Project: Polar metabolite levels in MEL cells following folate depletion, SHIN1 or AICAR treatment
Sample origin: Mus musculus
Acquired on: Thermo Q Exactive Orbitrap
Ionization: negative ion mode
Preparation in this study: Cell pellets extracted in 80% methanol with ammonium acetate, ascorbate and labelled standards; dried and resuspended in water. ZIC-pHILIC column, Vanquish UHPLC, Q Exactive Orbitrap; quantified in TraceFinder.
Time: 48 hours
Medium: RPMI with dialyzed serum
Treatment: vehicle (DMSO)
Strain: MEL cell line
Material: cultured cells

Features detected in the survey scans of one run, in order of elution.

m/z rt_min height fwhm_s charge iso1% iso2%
147.043 9.82 7.8e5 14 - - -
317.015 9.82 5.0e5 55 - - -
320.062 9.82 4.8e5 25 - - -
186.025 9.82 4.4e5 14 - - -
315.068 9.82 4.0e5 11 - - -
134.048 9.82 3.6e5 11 - - -
127.003 9.82 3.5e5 16 - - -
114.056 9.82 3.1e5 73 - - -
260.041 9.82 3.1e5 14 - - -
409.098 9.82 2.7e5 16 - - -
379.052 9.82 2.4e5 11 - - -
202.003 9.82 2.2e5 14 - - -
155.994 9.82 2.2e5 23 - - -
107.066 9.82 2.2e5 11 - - -
331.046 9.82 2.1e5 11 - - -
184.001 9.82 2.0e5 14 - - -
272.041 9.82 2.0e5 32 - - -
321.027 9.82 1.7e5 27 - - -
257.041 9.82 1.7e5 14 - - -
232.082 9.82 1.6e5 9 - - -
159.029 9.82 1.4e5 25 - - -
157.123 9.82 1.3e5 76 - - -
289.020 9.82 1.3e5 18 - - -
286.056 9.82 1.2e5 16 - - -
172.061 9.82 1.2e5 9 - - -
331.055 9.82 1.2e5 9 - - -
182.993 9.82 1.2e5 34 - - -
498.147 9.82 1.1e5 9 - - -
131.035 9.82 1.1e5 64 - - -
276.072 9.82 1.1e5 14 - - -
230.030 9.82 1.1e5 34 - - -
335.073 9.82 1.1e5 9 - - -
372.057 9.82 1.1e5 16 - - -
432.078 9.82 1.0e5 14 - - -
293.032 9.82 9.8e4 16 - - -
293.099 9.82 9.1e4 14 - - -
215.019 9.82 8.6e4 34 - - -
363.057 9.82 8.0e4 25 - - -
351.038 9.82 7.7e4 25 - - -
422.020 9.82 7.4e4 9 - - -
156.030 9.82 7.2e4 25 - - -
307.067 9.82 7.1e4 18 - - -
170.046 9.82 7.1e4 27 - - -
434.074 9.82 6.8e4 9 - - -
512.051 9.84 3.0e5 13 - - -
202.035 9.86 7.8e5 16 1 11 -
351.057 9.86 4.5e5 18 1 14 -
200.020 9.86 2.9e5 34 - - -
346.041 9.86 2.3e5 14 - - -
326.072 9.86 2.2e5 14 - - -
128.039 9.86 2.1e5 11 - - -
339.057 9.86 1.9e5 16 - - -
288.072 9.86 1.8e5 34 - - -
335.061 9.86 1.7e5 18 - - -
261.025 9.86 1.7e5 55 - - -
218.067 9.86 1.7e5 9 - - -
228.051 9.86 1.6e5 11 - - -
351.093 9.86 1.6e5 11 - - -
221.030 9.86 1.6e5 21 - - -
247.045 9.86 1.6e5 32 - - -
146.026 9.86 1.4e5 9 - - -
262.056 9.86 1.3e5 27 - - -
179.019 9.86 1.2e5 46 - - -
129.032 9.86 1.1e5 9 - - -
100.040 9.86 1.0e5 21 - - -
331.030 9.86 9.7e4 14 - - -
98.967 9.86 9.6e4 16 - - -
256.046 9.86 9.1e4 14 - - -
162.012 9.86 9.0e4 46 - - -
285.025 9.86 8.6e4 14 - - -
277.020 9.86 7.4e4 11 - - -
278.068 9.86 6.1e4 14 - - -
122.985 9.90 5.7e5 14 - - -
78.959 9.90 4.5e5 16 - - -
152.012 9.90 3.1e5 16 - - -
290.051 9.90 3.0e5 30 - - -
168.043 9.90 2.1e5 14 - - -
247.039 9.90 1.8e5 9 - - -
300.072 9.90 1.7e5 27 - - -
223.045 9.90 1.6e5 11 - - -
95.962 9.90 1.6e5 14 - - -
265.056 9.90 1.6e5 25 - - -
310.020 9.90 1.4e5 23 - - -
167.035 9.90 1.1e5 14 - - -
206.030 9.90 7.8e4 27 - - -
513.054 9.90 7.3e4 11 - - -
177.040 9.90 7.1e4 41 - - -
205.035 9.90 6.3e4 16 - - -
123.993 9.90 6.2e4 9 - - -
261.072 9.93 9.0e5 16 1 11 -
267.072 9.93 3.4e5 16 - - -
118.998 9.93 1.8e5 41 - - -
301.065 9.93 1.7e5 9 - - -
343.091 9.93 1.6e5 11 - - -
333.092 9.93 1.5e5 11 - - -
201.040 9.93 1.5e5 18 - - -
232.046 9.93 1.3e5 27 - - -
203.535 9.93 1.1e5 14 - - -
126.019 9.93 9.0e4 55 - - -
334.058 9.93 8.6e4 25 - - -
322.058 9.93 7.2e4 14 - - -
271.057 9.93 6.9e4 37 - - -
335.042 9.97 7.7e5 32 1 12 12
300.036 9.97 5.1e5 23 - - -
284.054 9.97 2.6e5 11 - - -
558.065 9.97 2.1e5 14 - - -
334.046 9.97 1.7e5 21 - - -
334.125 9.97 1.7e5 14 - - -
273.025 9.97 1.4e5 27 - - -
374.086 9.97 1.1e5 11 - - -
315.096 9.97 1.0e5 9 - - -
287.050 9.97 9.2e4 9 - - -
306.063 9.97 7.8e4 16 - - -
184.025 9.97 7.5e4 14 - - -
185.020 9.97 7.1e4 11 - - -
361.022 9.97 6.3e4 25 - - -
169.014 9.97 6.1e4 48 - - -
272.053 10.01 5.4e5 14 - - -
154.012 10.01 3.3e5 11 - - -
319.076 10.01 2.5e5 11 - - -
249.025 10.01 1.9e5 16 - - -
136.037 10.01 1.1e5 11 - - -
283.067 10.01 8.1e4 14 - - -
172.010 10.01 8.1e4 9 - - -
466.100 10.01 8.0e4 18 - - -
213.001 10.01 7.7e4 11 - - -
297.036 10.05 8.8e5 14 1 13 -
336.109 10.05 8.4e5 14 - - -
171.006 10.05 3.2e5 11 - - -
307.083 10.05 3.0e5 18 - - -
363.073 10.05 2.7e5 16 - - -
199.024 10.05 2.6e5 30 - - -
164.049 10.05 2.5e5 18 - - -
347.122 10.05 2.5e5 16 - - -
197.009 10.05 1.8e5 21 - - -
248.039 10.05 1.4e5 35 - - -
495.127 10.05 1.3e5 11 - - -
315.056 10.05 1.1e5 32 - - -
419.046 10.05 1.0e5 18 - - -
316.030 10.05 9.1e4 11 - - -
522.090 10.05 7.0e4 9 - - -
164.067 10.05 6.5e4 16 - - -
186.038 10.09 8.7e5 21 1 6 -
277.056 10.09 7.3e5 30 - - -
351.102 10.09 5.8e5 14 1 10 -
229.035 10.09 4.8e5 51 - - -
268.030 10.09 3.9e5 21 - - -
329.120 10.09 3.2e5 14 - - -
229.011 10.09 2.7e5 14 - - -
411.068 10.09 2.0e5 16 - - -
282.082 10.09 1.8e5 14 - - -
352.069 10.09 1.7e5 21 - - -
165.053 10.09 1.7e5 21 - - -
190.052 10.09 1.6e5 21 - - -
319.030 10.09 1.5e5 18 - - -
278.051 10.09 1.4e5 9 - - -
344.083 10.09 1.3e5 7 - - -
509.101 10.09 1.3e5 11 1 22 -
124.988 10.09 1.2e5 62 - - -
321.094 10.09 1.1e5 30 - - -
333.046 10.09 1.0e5 16 - - -
240.014 10.09 1.0e5 14 - - -
341.036 10.09 8.4e4 25 - - -
299.051 10.09 8.4e4 23 - - -
261.061 10.09 7.8e4 32 - - -
361.041 10.09 7.6e4 21 - - -
125.024 10.09 7.6e4 46 - - -
270.025 10.09 6.9e4 14 - - -
309.046 10.09 6.9e4 23 - - -
392.047 10.09 6.2e4 23 - - -
506.172 10.09 6.1e4 10 1 15 -
201.004 10.12 5.0e5 16 - - -
234.025 10.12 4.2e5 16 - - -
160.025 10.12 3.5e5 14 - - -
306.046 10.12 3.2e5 21 1 24 -
350.053 10.12 2.8e5 21 - - -
164.062 10.12 2.1e5 16 - - -
204.036 10.12 1.7e5 23 - - -
344.026 10.12 1.3e5 18 - - -
116.035 10.12 1.2e5 80 - - -
212.020 10.12 1.2e5 21 - - -
164.065 10.12 1.2e5 11 - - -
267.033 10.12 1.0e5 21 - - -
448.103 10.12 7.8e4 11 - - -
269.041 10.12 7.3e4 11 - - -
341.109 10.12 7.0e4 18 - - -
248.077 10.16 2.9e5 11 - - -
382.079 10.16 2.9e5 21 - - -
466.001 10.16 2.7e5 18 1 20 -
249.042 10.16 2.4e5 7 - - -
346.056 10.16 1.8e5 18 - - -
367.051 10.16 1.5e5 18 - - -
300.048 10.16 1.4e5 25 - - -
447.991 10.16 1.3e5 14 - - -
137.034 10.16 1.2e5 30 - - -
380.064 10.16 1.1e5 23 - - -
349.057 10.16 9.1e4 21 - - -
491.095 10.16 9.1e4 16 - - -
317.062 10.16 7.2e4 34 - - -
381.083 10.16 7.0e4 16 - - -
